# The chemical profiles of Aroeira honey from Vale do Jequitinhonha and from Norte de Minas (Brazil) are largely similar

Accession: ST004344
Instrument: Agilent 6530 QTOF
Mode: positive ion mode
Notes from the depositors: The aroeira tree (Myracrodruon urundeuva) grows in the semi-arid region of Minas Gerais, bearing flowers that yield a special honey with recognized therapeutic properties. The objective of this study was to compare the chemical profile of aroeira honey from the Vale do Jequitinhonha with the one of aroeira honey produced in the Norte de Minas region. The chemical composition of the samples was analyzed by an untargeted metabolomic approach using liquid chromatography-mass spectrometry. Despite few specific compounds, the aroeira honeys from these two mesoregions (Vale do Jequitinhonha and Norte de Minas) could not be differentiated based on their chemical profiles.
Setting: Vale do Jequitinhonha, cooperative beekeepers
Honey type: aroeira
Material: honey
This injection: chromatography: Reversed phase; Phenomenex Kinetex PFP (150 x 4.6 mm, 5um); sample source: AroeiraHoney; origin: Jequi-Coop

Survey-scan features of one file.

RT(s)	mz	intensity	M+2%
158	649.174	1.1e3	-
158	783.224	9.6e2	-
159	1280.399	4.3e3	-
159	1272.403	2.2e3	-
159	644.236	1.8e3	-
159	1030.319	1.7e3	-
159	1369.415	1.3e3	-
159	1193.371	9.7e2	-
159	1101.353	2.9e3	-
159	1361.425	2.8e3	-
159	140.069	1.9e3	-
159	184.072	1.8e3	-
159	867.240	1.4e3	-
159	729.161	1.2e3	-
160	871.251	3.0e3	-
160	1198.354	2.5e3	-
160	946.274	2.3e3	-
160	614.676	2.3e3	-
160	280.095	2.0e3	-
160	266.122	1.9e3	-
160	1442.453	1.9e3	-
160	205.083	1.8e3	-
160	169.008	1.7e3	-
160	1182.878	1.5e3	-
160	554.094	1.1e3	-
160	469.116	1.0e3	-
161	849.273	3.4e3	-
161	273.069	3.2e3	-
161	142.086	2.6e3	-
161	381.140	2.5e3	-
161	696.210	2.5e3	-
161	508.164	2.5e3	-
161	1063.265	2.4e3	-
161	414.152	2.1e3	-
161	282.109	2.0e3	-
161	124.076	1.8e3	-
161	511.130	1.8e3	-
161	549.143	1.5e3	-
161	307.106	1.2e3	-
161	451.110	4.3e3	-
161	613.164	3.9e3	-
161	316.115	3.7e3	-
161	378.176	3.6e3	-
161	530.163	3.3e3	-
161	416.167	3.2e3	-
161	288.110	2.9e3	-
161	409.132	2.9e3	-
161	248.113	2.5e3	-
161	185.042	2.4e3	-
161	686.705	2.3e3	-
161	298.104	2.0e3	-
161	901.212	1.9e3	-
161	407.105	1.8e3	-
161	453.115	1.5e3	-
161	287.124	1.4e3	-
161	687.719	1.3e3	-
161	304.105	1.3e3	-
161	648.233	1.1e3	-
161	540.227	1.0e3	-
162	326.135	4.0e3	-
162	234.135	3.5e3	-
162	321.117	3.4e3	-
162	597.187	3.0e3	-
162	356.148	2.3e3	-
162	289.053	2.2e3	-
162	188.091	2.0e3	-
162	394.170	1.8e3	-
162	396.186	1.7e3	-
162	761.229	1.6e3	-
162	198.110	1.5e3	-
162	354.605	1.3e3	-
162	387.087	1.3e3	-
162	558.088	1.2e3	-
162	469.065	1.1e3	-
162	396.033	9.9e2	-
162	187.070	9.7e2	-
162	190.107	3.8e3	-
162	264.076	3.1e3	-
162	439.054	2.2e3	-
162	533.145	2.2e3	-
162	721.145	2.1e3	-
162	379.032	1.9e3	-
162	549.092	1.7e3	-
162	524.214	1.7e3	-
162	301.051	1.5e3	-
162	193.046	1.3e3	-
162	280.052	1.2e3	-
162	205.053	1.1e3	-
163	435.134	4.0e3	-
163	146.118	3.9e3	-
163	397.043	3.6e3	-
163	136.040	3.2e3	-
163	502.153	2.9e3	-
163	337.022	2.8e3	-
163	434.119	2.5e3	-
163	243.018	2.3e3	-
163	1047.294	2.2e3	-
163	641.100	2.1e3	-
163	739.162	2.1e3	-
163	125.047	1.9e3	-
163	345.103	1.9e3	-
163	223.060	1.8e3	-
163	340.150	1.7e3	-
163	199.020	1.6e3	-
163	117.054	1.5e3	-
163	307.064	1.5e3	-
163	243.105	1.5e3	-
163	158.081	1.5e3	-
163	279.002	1.4e3	-
163	657.072	1.3e3	-
163	182.996	3.8e3	-
163	273.073	2.8e3	-
163	261.029	2.8e3	-
163	289.001	2.7e3	-
163	245.052	2.5e3	-
163	321.050	2.4e3	-
163	229.030	2.1e3	-
163	369.030	2.1e3	-
163	241.029	1.8e3	-
163	423.080	1.7e3	-
163	101.024	1.6e3	-
163	168.958	1.5e3	-
163	271.041	1.5e3	-
163	265.050	1.4e3	-
163	885.239	1.2e3	-
163	129.055	1.2e3	-
163	1083.269	1.1e3	-
163	741.156	1.1e3	-
163	1089.278	1.1e3	-
163	103.063	1.1e3	-
163	120.045	1.0e3	-
163	580.104	9.9e2	-
164	247.040	4.2e3	-
164	363.095	4.0e3	-
164	354.107	3.7e3	-
164	234.990	3.3e3	-
164	622.168	1.6e3	-
164	387.041	1.6e3	-
164	759.163	1.4e3	-
164	171.999	1.1e3	-
164	100.933	9.6e2	-
164	707.219	4.1e3	-
164	307.012	3.3e3	-
164	219.018	3.3e3	-
164	321.115	3.0e3	-
164	495.020	2.0e3	-
164	211.018	1.4e3	-
164	129.014	1.4e3	-
164	114.996	1.3e3	-
164	217.027	1.1e3	-
164	577.110	9.6e2	-
165	277.050	2.9e3	-
165	383.079	2.2e3	-
165	140.986	2.1e3	-
165	133.105	1.8e3	-
165	137.017	1.8e3	-
165	122.097	1.7e3	-
165	273.030	1.2e3	-
165	350.074	1.0e3	-
165	351.064	1.0e3	-
165	182.967	1.0e3	-
165	210.968	1.0e3	-
165	126.948	4.2e3	-
165	198.969	4.1e3	-
165	169.008	3.8e3	-
165	295.011	2.6e3	-
165	124.992	2.5e3	-
165	413.263	1.9e3	-
165	205.059	1.5e3	-
165	463.071	1.4e3	-
165	156.957	1.3e3	-
165	921.217	1.2e3	-
165	548.148	1.2e3	-
165	280.092	1.1e3	-
166	106.066	2.9e3	-
166	171.023	1.7e3	-
166	252.959	1.2e3	-
166	291.116	1.2e3	-
166	144.021	1.1e3	-
166	156.019	1.1e3	-
166	141.014	1.0e3	-
166	149.059	9.8e2	-
166	227.045	9.7e2	-
166	185.037	2.6e3	-
166	183.049	1.7e3	-
166	152.023	1.7e3	-
166	174.047	1.1e3	-
167	187.019	3.8e3	-
167	136.044	1.6e3	-
167	302.146	1.3e3	-
167	445.079	1.1e3	-
167	579.100	3.4e3	-
167	433.020	3.3e3	-
167	152.985	2.7e3	-
167	577.155	1.4e3	-
167	589.130	1.3e3	-
167	241.070	1.3e3	-
167	137.020	1.2e3	-
167	175.018	1.2e3	-
167	257.057	1.2e3	-
